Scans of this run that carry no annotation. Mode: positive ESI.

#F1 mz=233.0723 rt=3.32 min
(201.9388, 100) (214.9968, 94)

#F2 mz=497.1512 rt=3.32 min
(125.0612, 9) (151.0380, 100) (152.0412, 15) (153.0497, 10) (167.0721, 11) (169.0464, 34) (183.0621, 9) (185.0784, 16) (186.0835, 13) (192.0359, 9) (196.0401, 13) (218.0573, 14) (221.9305, 18) (271.0735, 9) (295.0789, 22) (297.1466, 13) (313.0930, 63) (333.3541, 15) (376.8881, 14) (381.1374, 12) (395.1375, 10) (396.4183, 10) (404.9966, 10) (408.6689, 11) (444.9066, 12) (466.9224, 10) (473.7308, 11) (495.5167, 16)

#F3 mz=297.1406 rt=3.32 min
(143.1009, 30) (151.0404, 96) (157.1029, 33) (163.9963, 27) (165.0770, 38) (180.0863, 7) (185.0976, 38) (192.1426, 36) (219.0184, 31) (219.1384, 24) (233.1199, 29) (235.0709, 22) (237.0879, 70) (243.8841, 36) (261.0253, 27) (268.9539, 32) (279.0059, 28) (279.1358, 53) (281.2434, 19) (286.0658, 66) (286.0893, 38) (295.1625, 33) (295.1844, 27) (297.1433, 100)

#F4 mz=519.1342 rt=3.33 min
(89.0588, 100) (131.0667, 65) (133.0858, 63) (133.0994, 55) (175.0947, 51) (177.1103, 92) (178.1246, 58) (186.9887, 49) (206.0559, 52) (259.1100, 50) (298.0695, 56) (349.1107, 49) (350.1924, 55) (381.6884, 77) (404.9272, 52) (415.2570, 55) (428.8400, 76) (434.8943, 45) (449.2359, 45) (452.8240, 50) (454.9428, 53) (487.1480, 62) (495.8067, 48) (498.4965, 63) (507.4850, 44) (509.3024, 45) (509.5048, 74) (517.3148, 70)

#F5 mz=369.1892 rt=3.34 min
(131.0721, 22) (133.0844, 9) (143.1049, 15) (167.0372, 23) (170.0852, 35) (176.1460, 14) (196.9619, 18) (254.0159, 18) (256.8489, 15) (265.1295, 20) (266.1482, 29) (294.1448, 26) (310.1762, 10) (313.8831, 18) (317.9088, 22) (324.8861, 20) (349.0098, 28) (349.1976, 27) (350.9065, 18) (353.0599, 10) (366.6995, 17) (367.2058, 100) (367.3280, 8)

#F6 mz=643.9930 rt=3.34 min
(87.0987, 73) (99.0414, 86) (165.1155, 54) (181.0468, 87) (197.0798, 64) (283.0648, 76) (289.1676, 65) (337.1087, 58) (343.1321, 54) (353.0389, 54) (356.9495, 71) (409.2378, 100) (461.0886, 48) (469.3406, 70) (484.8894, 74) (495.4266, 56) (495.7777, 46) (506.8568, 47) (511.6736, 49) (520.3064, 86) (535.9808, 46) (544.7661, 86) (545.4594, 89) (546.1340, 49) (570.5310, 70) (574.3569, 55) (582.1685, 52) (619.2867, 56)

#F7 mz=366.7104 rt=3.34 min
(103.0739, 55) (191.1190, 57) (192.1167, 47) (233.0708, 30) (249.0882, 29) (251.1324, 38) (252.1299, 49) (253.1293, 46) (254.8697, 39) (256.1231, 40) (262.1246, 55) (270.1148, 67) (276.3405, 50) (291.1518, 28) (293.1447, 30) (307.1241, 54) (310.8901, 45) (311.0533, 32) (315.1168, 28) (327.9728, 32) (330.8525, 34) (346.0888, 56) (349.2028, 34) (351.2069, 35) (358.2032, 33) (364.2794, 33) (365.0871, 41) (365.1905, 100)

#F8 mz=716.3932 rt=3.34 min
(140.0771, 80) (167.0688, 43) (168.0750, 65) (176.1180, 35) (181.0477, 65) (205.0418, 36) (242.0174, 81) (348.0425, 100) (355.0759, 75) (355.1188, 58) (363.2761, 59) (381.8226, 62) (387.2336, 48) (398.0211, 58) (398.2420, 33) (426.8981, 37) (436.1022, 69) (496.3074, 42) (520.0911, 36) (539.1911, 49) (587.1815, 61) (599.9345, 42) (628.7189, 41) (651.2012, 41) (670.1268, 52) (705.7988, 41) (713.2664, 40) (714.2614, 38)

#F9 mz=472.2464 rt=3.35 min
(89.0584, 100) (133.0835, 36) (177.1117, 32) (179.0628, 29) (191.1249, 66) (194.9027, 30) (247.0848, 47) (256.8741, 25) (321.0464, 39) (323.8011, 33) (335.8228, 53) (340.1131, 29) (342.9424, 33) (392.8147, 32) (395.1357, 26) (413.1626, 33) (417.9835, 30) (433.1292, 36) (444.8730, 26) (446.1396, 26) (448.1607, 43) (453.1919, 26) (461.2669, 60) (461.7736, 28) (469.2393, 44) (469.7633, 48) (470.2444, 41) (470.3215, 29)

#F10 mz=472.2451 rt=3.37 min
(133.0825, 58) (219.0218, 37) (239.1430, 33) (254.1401, 46) (293.0351, 48) (340.9386, 59) (348.1665, 41) (358.8442, 37) (370.8860, 33) (371.1998, 32) (374.0341, 55) (387.2356, 32) (391.1576, 37) (401.2128, 49) (411.1357, 100) (413.1528, 42) (414.2778, 39) (415.4920, 40) (416.0398, 49) (417.2323, 42) (423.1209, 39) (429.1410, 30) (430.1551, 37) (436.9565, 45) (441.1242, 52) (459.4697, 43) (469.7498, 45) (470.3136, 30)

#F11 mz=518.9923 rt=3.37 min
(116.1055, 50) (131.0850, 32) (165.0779, 53) (245.8811, 35) (247.9352, 28) (256.9717, 31) (292.0568, 33) (300.1398, 35) (302.0271, 24) (309.1100, 31) (340.8105, 45) (360.0874, 40) (369.1589, 25) (370.1125, 33) (374.8510, 29) (391.9301, 41) (421.1249, 29) (425.0024, 57) (433.9667, 30) (451.4839, 42) (451.8678, 35) (453.9343, 54) (465.0457, 28) (474.9614, 54) (491.1267, 26) (498.4958, 71) (499.9936, 25) (507.5021, 100)

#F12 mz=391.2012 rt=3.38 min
(103.0737, 36) (107.0839, 33) (132.0785, 32) (167.0738, 32) (167.1067, 36) (177.1095, 24) (189.0930, 42) (221.1187, 38) (225.1705, 34) (233.8948, 35) (236.8972, 29) (261.1496, 42) (292.1718, 34) (306.1770, 42) (319.0887, 33) (334.8780, 30) (338.1091, 56) (352.8685, 31) (356.2171, 28) (370.8901, 29) (380.2297, 59) (380.7292, 44) (382.1300, 44) (388.6976, 100) (388.9187, 25) (389.2031, 41)

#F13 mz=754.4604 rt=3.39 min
(89.0551, 40) (103.0745, 100) (129.0502, 30) (133.0888, 31) (155.8841, 46) (163.0370, 36) (163.0972, 37) (191.1239, 26) (273.0914, 34) (275.0042, 45) (315.1207, 36) (335.1371, 27) (363.0891, 33) (394.1397, 34) (414.9955, 26) (461.2528, 34) (515.0637, 43) (579.9360, 29) (587.8216, 30) (676.0668, 33) (697.2156, 28) (706.4510, 44) (707.8219, 41) (711.9448, 32) (711.9924, 29) (737.4509, 77) (738.4464, 30) (739.4344, 32)

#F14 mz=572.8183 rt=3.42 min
(133.0849, 41) (150.0706, 56) (210.0892, 39) (232.8379, 44) (313.1385, 59) (331.1127, 76) (333.0625, 100) (337.1917, 52) (337.9132, 43) (352.9605, 86) (368.4544, 47) (377.1901, 43) (387.0825, 38) (398.9050, 40) (403.4296, 39) (419.8361, 58) (436.8463, 46) (454.8227, 44) (484.8142, 60) (501.2929, 48) (507.7026, 41) (512.0355, 39) (525.3019, 53) (538.5483, 39) (550.7916, 40) (553.3357, 58) (564.3190, 69) (564.8135, 49)

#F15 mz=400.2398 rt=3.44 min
(89.0592, 29) (90.0642, 34) (103.0752, 100) (131.0927, 28) (133.0876, 95) (144.0758, 32) (147.1022, 34) (166.0908, 30) (168.1140, 20) (177.1154, 53) (178.1175, 27) (191.1261, 22) (191.1504, 23) (193.0687, 21) (209.1439, 21) (221.1411, 36) (283.1717, 39) (284.1760, 25) (332.3945, 24) (334.0556, 21) (345.2018, 20) (362.9196, 21) (367.1695, 20) (377.9620, 23) (381.8701, 23) (390.9795, 23) (393.1987, 25) (398.2189, 29)

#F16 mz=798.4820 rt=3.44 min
(103.0742, 53) (133.0836, 79) (181.0539, 100) (246.8320, 100) (311.0889, 62) (328.1220, 64) (333.0696, 57) (371.1068, 66) (390.0988, 46) (454.2177, 34) (461.1487, 45) (490.3239, 37) (499.1435, 50) (514.7735, 66) (533.1640, 63) (553.6560, 79) (565.2663, 61) (580.2123, 52) (605.7711, 55) (637.1635, 50) (687.2621, 44) (700.5469, 53) (703.1461, 60) (749.9737, 38) (751.6732, 86) (755.2404, 39) (781.4767, 51) (782.4640, 77)

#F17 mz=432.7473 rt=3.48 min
(87.0530, 16) (89.0576, 31) (103.0728, 100) (121.0836, 16) (133.0863, 41) (136.0539, 19) (147.0995, 44) (177.1022, 14) (191.1271, 26) (195.1103, 22) (212.0551, 20) (217.1272, 13) (235.0261, 18) (239.1523, 14) (259.1793, 22) (261.1297, 23) (283.1706, 16) (299.2053, 14) (300.2064, 13) (303.1370, 13) (319.0086, 13) (410.2201, 18) (421.7693, 16) (424.2461, 78) (424.7460, 28) (425.2433, 24) (426.9925, 16) (430.2529, 13)

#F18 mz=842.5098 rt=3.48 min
(103.0739, 100) (133.0852, 70) (245.0363, 34) (249.0824, 66) (265.1617, 41) (341.1038, 30) (371.2365, 59) (425.1208, 29) (430.1386, 39) (436.0577, 29) (462.1111, 54) (505.1940, 49) (539.9608, 67) (545.0349, 30) (571.0922, 64) (604.9205, 40) (622.0380, 37) (629.2187, 42) (647.7053, 53) (659.9305, 38) (672.6213, 59) (686.7762, 43) (694.2203, 47) (716.7882, 30) (785.3922, 35) (839.3110, 34) (839.7966, 38) (840.0392, 40)

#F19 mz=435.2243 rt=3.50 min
(103.0745, 100) (124.0778, 22) (133.0842, 71) (147.1005, 14) (148.1029, 11) (161.1114, 16) (221.1428, 13) (272.0668, 29) (274.9022, 19) (281.1793, 16) (283.1774, 26) (311.0669, 12) (325.8891, 29) (373.1159, 17) (373.1953, 13) (396.8560, 9) (408.9937, 26) (416.1234, 14) (432.2265, 21) (432.8604, 15) (432.9138, 12) (433.2213, 22)

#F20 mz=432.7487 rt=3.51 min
(103.0737, 100) (111.0801, 23) (117.0899, 63) (133.0855, 42) (177.1100, 38) (189.0386, 38) (191.1259, 38) (196.0801, 35) (213.1080, 37) (217.1575, 44) (235.0774, 32) (237.9277, 34) (276.1707, 41) (291.0876, 44) (319.1495, 38) (327.2010, 41) (330.9909, 61) (352.8705, 45) (353.2211, 53) (366.2414, 19) (366.9104, 53) (369.8842, 32) (371.1555, 24) (415.0348, 37) (423.1080, 43) (423.3784, 52) (426.2397, 54) (431.2482, 45)

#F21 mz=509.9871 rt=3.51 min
(95.0126, 60) (132.1016, 16) (181.0490, 100) (202.1128, 15) (233.1087, 20) (251.0411, 17) (257.8637, 17) (291.1083, 22) (297.1134, 18) (313.1986, 17) (321.1410, 16) (325.1023, 27) (331.3734, 31) (340.1222, 16) (343.9151, 24) (416.0309, 22) (432.4723, 15) (442.4876, 15) (467.1559, 21) (467.4218, 25) (471.8767, 18) (474.2964, 22) (486.1561, 20) (494.2583, 30) (498.4923, 59) (498.5742, 25) (507.4900, 58) (507.9948, 32)

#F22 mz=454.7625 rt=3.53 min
(89.0588, 44) (103.0718, 82) (133.0846, 100) (166.0892, 30) (173.1033, 26) (195.1267, 22) (221.1472, 19) (229.0804, 24) (231.0499, 18) (276.1444, 22) (295.1130, 21) (295.6875, 21) (303.0918, 25) (307.1596, 27) (312.3751, 17) (323.2098, 24) (327.2036, 26) (333.2294, 22) (334.9258, 29) (357.2190, 18) (371.2448, 23) (410.7437, 31) (424.2361, 21) (432.2246, 22) (446.2559, 75) (446.7603, 31) (447.2628, 31) (448.2730, 32)

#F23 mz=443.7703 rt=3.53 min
(89.0576, 47) (90.0626, 22) (103.0726, 100) (117.0904, 21) (134.0908, 23) (147.0976, 54) (166.0818, 14) (175.0952, 26) (177.1104, 87) (189.0393, 16) (191.1266, 17) (195.1018, 15) (195.1253, 13) (199.0865, 16) (209.0775, 13) (210.1128, 18) (217.1217, 20) (248.1105, 14) (271.1471, 13) (275.1447, 13) (296.0834, 23) (327.2218, 29) (374.8169, 19) (379.1315, 19) (384.1672, 19) (387.2812, 13) (411.2642, 13) (442.1294, 18)

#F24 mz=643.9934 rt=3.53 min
(111.0800, 53) (127.0356, 53) (141.0941, 52) (161.0653, 75) (167.0654, 52) (169.0293, 61) (192.0781, 57) (193.0837, 71) (195.0633, 49) (205.0423, 60) (211.1114, 50) (225.0778, 53) (259.0732, 54) (301.1100, 100) (329.0986, 49) (331.1756, 49) (349.1803, 55) (354.0845, 63) (405.2600, 56) (532.0330, 53) (533.3149, 48) (560.9765, 49) (599.4102, 66) (621.7933, 57) (624.2846, 51) (641.3590, 53) (641.7032, 49) (641.8616, 60)

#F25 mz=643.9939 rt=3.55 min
(91.0655, 8) (117.0703, 11) (152.0442, 10) (177.1114, 9) (183.0690, 7) (251.1044, 7) (301.1083, 8) (320.9331, 10) (347.0482, 7) (349.2177, 9) (383.1740, 7) (406.4740, 8) (415.1309, 8) (417.1358, 9) (418.4174, 9) (421.0137, 9) (444.9155, 10) (450.3460, 9) (479.2978, 8) (498.9901, 12) (508.4448, 8) (536.5993, 8) (567.8961, 7) (597.5582, 8) (599.1042, 8) (605.2175, 9) (616.7009, 8) (644.0022, 100)

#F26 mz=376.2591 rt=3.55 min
(110.1055, 4) (125.0614, 4) (167.0730, 4) (167.1048, 5) (247.1415, 4) (252.9327, 6) (257.1741, 100) (257.2126, 5) (258.1769, 24) (259.1811, 7) (270.9168, 5) (289.1291, 3) (303.1357, 4) (340.0590, 3)

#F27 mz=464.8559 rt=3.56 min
(89.0589, 100) (103.0751, 57) (104.0768, 23) (117.0914, 25) (133.0855, 78) (133.1194, 18) (147.1007, 62) (173.0948, 29) (175.1573, 20) (177.1129, 51) (186.1182, 20) (221.1428, 29) (247.9905, 19) (283.1736, 27) (302.7018, 18) (306.3379, 24) (308.1823, 24) (309.1877, 21) (327.1944, 21) (353.2115, 19) (369.9049, 21) (411.0699, 19) (433.1319, 22) (443.7738, 19) (446.8606, 32) (448.8668, 18) (457.7822, 27) (463.3015, 24)

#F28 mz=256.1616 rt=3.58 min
(165.0684, 10) (167.0839, 100) (168.0899, 31) (169.0930, 4) (180.1007, 3) (200.9434, 5) (219.0552, 4) (236.9464, 6) (239.1309, 6) (256.1630, 4)

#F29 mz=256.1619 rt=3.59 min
(113.0750, 4) (152.0400, 6) (165.0674, 3) (166.9998, 4) (167.0858, 100) (168.0851, 13) (187.1709, 3) (211.0536, 5) (218.9298, 5) (220.1996, 4) (235.9583, 3)

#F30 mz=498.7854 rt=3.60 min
(90.0625, 21) (103.0719, 100) (103.0947, 19) (117.0890, 19) (133.0820, 36) (140.0985, 23) (147.0804, 19) (147.1050, 23) (173.0941, 22) (177.1071, 26) (184.0724, 37) (254.1341, 20) (297.1933, 24) (298.0251, 25) (303.0377, 24) (306.8740, 21) (361.4175, 20) (371.8528, 27) (380.1145, 19) (437.8289, 23) (444.0094, 20) (451.4915, 19) (487.8112, 59) (488.1187, 32) (488.3168, 33) (488.7959, 21) (490.2956, 55) (490.8033, 22)

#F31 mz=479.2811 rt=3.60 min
(89.0574, 31) (91.0755, 37) (103.0745, 61) (118.9743, 34) (133.0837, 100) (177.1101, 89) (199.1220, 33) (205.0552, 30) (221.1376, 57) (243.0559, 43) (265.0917, 38) (268.8941, 35) (276.8918, 37) (316.0988, 30) (327.1981, 30) (356.1399, 28) (359.1836, 34) (383.0381, 36) (387.8524, 45) (399.1188, 38) (409.9294, 35) (427.2269, 40) (436.8922, 29) (437.2756, 31) (441.1534, 27) (445.8233, 31) (470.1304, 37) (477.2334, 29)

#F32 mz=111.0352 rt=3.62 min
(74.9723, 100) (88.0898, 14) (96.0079, 67)

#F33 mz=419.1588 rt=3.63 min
(167.0676, 100) (174.0655, 14) (190.0669, 16) (191.0678, 16) (194.0926, 11) (205.0887, 34) (217.0838, 52) (223.0956, 23) (236.0954, 15) (247.0951, 25) (249.0867, 13) (288.0795, 11) (291.0952, 12) (293.0827, 13) (315.0905, 35) (316.0880, 16) (319.0936, 19) (330.1085, 90) (331.1138, 38) (337.1068, 11) (339.1269, 17) (343.1151, 35) (344.1172, 12) (369.1368, 14) (383.1523, 64) (388.1125, 11) (401.1548, 80) (402.1644, 26)

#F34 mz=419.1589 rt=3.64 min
(164.0854, 23) (167.0709, 85) (173.0593, 36) (202.0752, 22) (205.0833, 56) (213.0723, 22) (217.0827, 21) (247.0968, 55) (249.0949, 23) (264.0789, 23) (265.0823, 22) (267.0661, 36) (291.0949, 32) (300.8893, 21) (315.0850, 29) (323.1259, 24) (325.1104, 26) (330.1055, 86) (331.1163, 30) (332.1232, 25) (341.3672, 27) (341.8944, 25) (351.1198, 21) (361.3845, 22) (368.1466, 23) (383.1507, 43) (384.1467, 28) (401.1606, 100)

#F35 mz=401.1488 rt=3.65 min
(143.1089, 39) (151.0855, 57) (168.0544, 29) (168.0718, 39) (199.0944, 37) (248.0823, 59) (251.1072, 30) (253.1287, 30) (263.0604, 29) (266.0934, 28) (291.0947, 46) (292.1044, 35) (296.1086, 44) (301.0725, 33) (309.0854, 31) (315.0748, 54) (323.1375, 31) (326.0801, 50) (330.1033, 46) (333.0935, 32) (342.1229, 31) (368.1569, 38) (369.1496, 35) (372.1153, 58) (373.1006, 41) (383.1509, 54) (384.1708, 39) (401.1543, 100)

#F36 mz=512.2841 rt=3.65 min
(133.0854, 100) (155.0342, 31) (165.0959, 36) (177.1107, 32) (221.1342, 53) (225.1476, 29) (229.9193, 25) (235.1576, 25) (243.1157, 24) (249.9910, 22) (263.1250, 33) (282.1635, 36) (308.8953, 22) (330.0119, 29) (366.4492, 33) (429.3685, 23) (432.1810, 35) (435.4962, 22) (448.7964, 25) (450.3730, 22) (460.0430, 35) (462.9875, 22) (478.7057, 27) (494.8847, 24) (498.4921, 52) (507.4912, 62) (507.9913, 40) (509.4973, 45)

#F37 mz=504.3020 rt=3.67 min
(99.0699, 17) (133.0828, 17) (167.0672, 13) (171.1033, 17) (181.0534, 17) (215.1260, 100) (230.1458, 12) (249.9480, 16) (297.1284, 15) (300.0470, 13) (309.2068, 12) (314.0162, 14) (331.1179, 15) (331.2058, 21) (351.0327, 14) (368.2614, 19) (377.1769, 12) (413.1094, 19) (437.3583, 17) (442.1277, 16) (454.0725, 16) (477.1585, 18) (479.1168, 14) (479.4735, 22) (480.0550, 20) (486.9746, 12) (496.8191, 14) (499.1852, 16)

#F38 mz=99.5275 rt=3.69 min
(88.0205, 23) (90.5244, 25) (97.0267, 100) (99.5289, 15)

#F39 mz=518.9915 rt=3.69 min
(123.0449, 12) (133.0851, 17) (145.0836, 12) (151.0385, 10) (191.0692, 12) (193.0888, 14) (199.0802, 9) (212.9161, 8) (224.9639, 9) (229.9450, 13) (290.8211, 17) (298.9109, 10) (312.0936, 12) (321.9273, 9) (328.2068, 10) (391.0735, 10) (412.8648, 8) (449.7793, 12) (456.9040, 17) (465.0159, 11) (492.1517, 9) (498.6048, 8) (499.2167, 9) (507.4962, 100) (510.0760, 15) (510.5689, 14) (510.6765, 14) (515.9830, 13)

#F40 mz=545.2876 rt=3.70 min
(89.0566, 29) (102.0649, 24) (103.0739, 100) (117.0881, 28) (133.0839, 56) (173.0588, 32) (200.0574, 28) (206.1306, 28) (243.1575, 24) (259.0439, 28) (265.1436, 28) (339.1024, 33) (352.7820, 24) (386.4707, 27) (396.0481, 24) (399.4919, 30) (399.8651, 22) (430.2499, 27) (449.3585, 27) (463.9993, 23) (481.8570, 22) (490.5735, 32) (498.4906, 42) (498.9998, 27) (508.0048, 32) (519.5315, 30) (526.4993, 24) (527.0087, 24)

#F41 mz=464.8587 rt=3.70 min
(97.0284, 79) (107.0521, 70) (133.0789, 60) (138.0627, 60) (177.1180, 80) (180.0744, 63) (181.0489, 72) (183.9239, 65) (199.0857, 54) (268.1241, 58) (272.9054, 49) (277.1442, 54) (291.8524, 56) (298.1678, 80) (303.1136, 48) (328.0941, 96) (340.8498, 51) (343.2158, 50) (351.3723, 58) (368.8941, 61) (369.3705, 75) (370.8836, 74) (390.1615, 87) (410.8417, 54) (411.8504, 54) (414.8059, 73) (428.8528, 100) (433.1359, 90)

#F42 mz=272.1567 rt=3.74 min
(88.0740, 14) (155.0901, 5) (167.0848, 100) (168.0879, 20) (183.0858, 3) (184.0538, 3) (234.9501, 4) (238.1143, 4)

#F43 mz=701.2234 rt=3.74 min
(101.0589, 15) (127.0404, 12) (173.0847, 11) (181.0481, 100) (182.0484, 10) (199.0643, 14) (202.1138, 10) (207.0643, 10) (209.0828, 10) (255.0622, 11) (273.1169, 10) (277.1420, 11) (298.9530, 13) (299.1896, 10) (300.9974, 13) (325.0882, 14) (343.0875, 20) (343.1165, 26) (344.1099, 10) (368.1237, 10) (482.2015, 10) (503.1682, 10) (538.2023, 13) (541.1346, 11) (554.8636, 11) (588.6816, 10) (644.0385, 17) (699.4222, 22)

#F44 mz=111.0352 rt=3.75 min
(79.0161, 100) (88.0207, 51) (91.0298, 35) (97.0273, 42) (100.0317, 44) (105.0103, 56)

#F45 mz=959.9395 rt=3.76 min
(133.0273, 63) (167.0671, 60) (183.0629, 62) (184.0693, 52) (233.0792, 46) (253.0932, 74) (344.1255, 51) (367.1771, 60) (472.9279, 56) (492.0496, 62) (550.7940, 81) (692.0294, 60) (692.4296, 51) (751.2493, 50) (754.0158, 57) (781.7584, 65) (803.1485, 100) (821.7439, 54) (827.7467, 93) (834.7231, 49) (864.4915, 49) (868.8624, 57) (881.9779, 51) (882.8460, 51) (885.1412, 78) (895.1461, 55) (944.0057, 49) (957.3315, 49)

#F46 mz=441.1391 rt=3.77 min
(99.0405, 76) (109.1029, 100) (111.0796, 62) (166.8779, 41) (166.9845, 46) (167.0716, 69) (259.0977, 56) (281.1692, 32) (302.0660, 60) (304.3414, 85) (327.1585, 75) (329.8917, 53) (337.1609, 95) (355.0235, 22) (355.9909, 63) (356.1592, 46) (360.8444, 21) (361.8218, 23) (377.1791, 62) (402.9850, 73) (407.2346, 71) (413.0696, 40) (425.1507, 42) (439.2458, 10)

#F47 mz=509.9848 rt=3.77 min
(80.0565, 34) (89.0744, 23) (133.0882, 24) (138.0287, 22) (166.0900, 62) (229.1676, 23) (232.1249, 27) (237.1000, 19) (276.1402, 22) (293.8282, 21) (327.0864, 22) (343.2228, 19) (358.1852, 27) (376.0782, 19) (412.9884, 26) (423.1407, 26) (424.5015, 24) (437.2096, 20) (437.7875, 26) (467.4363, 23) (469.3363, 20) (479.2388, 19) (480.4867, 21) (489.9948, 19) (493.2643, 25) (498.4898, 52) (507.2529, 43) (507.4953, 100)

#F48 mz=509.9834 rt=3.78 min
(89.0596, 41) (101.0636, 27) (133.0843, 39) (165.1272, 22) (177.1117, 52) (186.9881, 29) (207.0580, 26) (210.1211, 23) (221.1354, 46) (232.1247, 24) (254.1495, 22) (290.1486, 27) (309.1939, 23) (320.1758, 23) (321.9344, 26) (328.0517, 27) (369.1647, 30) (404.4946, 22) (426.3365, 29) (453.5134, 25) (454.9300, 41) (476.8658, 26) (498.4968, 73) (498.7054, 22) (498.9865, 43) (504.3268, 25) (504.6138, 24) (507.4978, 100)

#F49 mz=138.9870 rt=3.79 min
(84.9595, 95) (102.9677, 54) (120.9795, 100) (122.0145, 18) (138.9894, 75)

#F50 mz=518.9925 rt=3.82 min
(87.0411, 16) (89.0569, 15) (91.0753, 17) (133.0884, 45) (175.0910, 16) (227.0003, 15) (243.1555, 25) (267.1740, 16) (274.8923, 14) (283.1740, 41) (284.0676, 15) (292.1443, 17) (297.1867, 14) (327.1879, 14) (371.2257, 15) (372.3807, 18) (388.1318, 20) (438.5196, 17) (498.4969, 22) (498.9922, 20) (499.1275, 17) (500.3561, 15) (503.6875, 18) (503.9511, 14) (507.1494, 14) (507.4936, 100) (508.0114, 30) (517.2679, 15)

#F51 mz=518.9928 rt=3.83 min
(113.0574, 12) (141.0849, 15) (177.1065, 14) (190.0230, 14) (195.1070, 14) (215.1240, 27) (221.1365, 10) (243.1411, 12) (245.9432, 16) (289.0777, 14) (311.8937, 12) (346.3504, 21) (346.9826, 18) (352.8596, 11) (391.3547, 12) (395.9893, 21) (404.4901, 14) (436.8229, 10) (441.9893, 13) (453.9630, 11) (474.9505, 10) (484.5002, 10) (493.0115, 14) (498.4926, 11) (499.9834, 12) (507.5008, 100) (507.9904, 11) (518.9930, 13)

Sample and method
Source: Homo sapiens
Acquired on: maXis
Method: C18 reverse phase, ESI positive, maXis
Extract: ethanol-water 1:1
Clinical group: healthy
Material: facial skin swab
Project: Shiseido skin samples
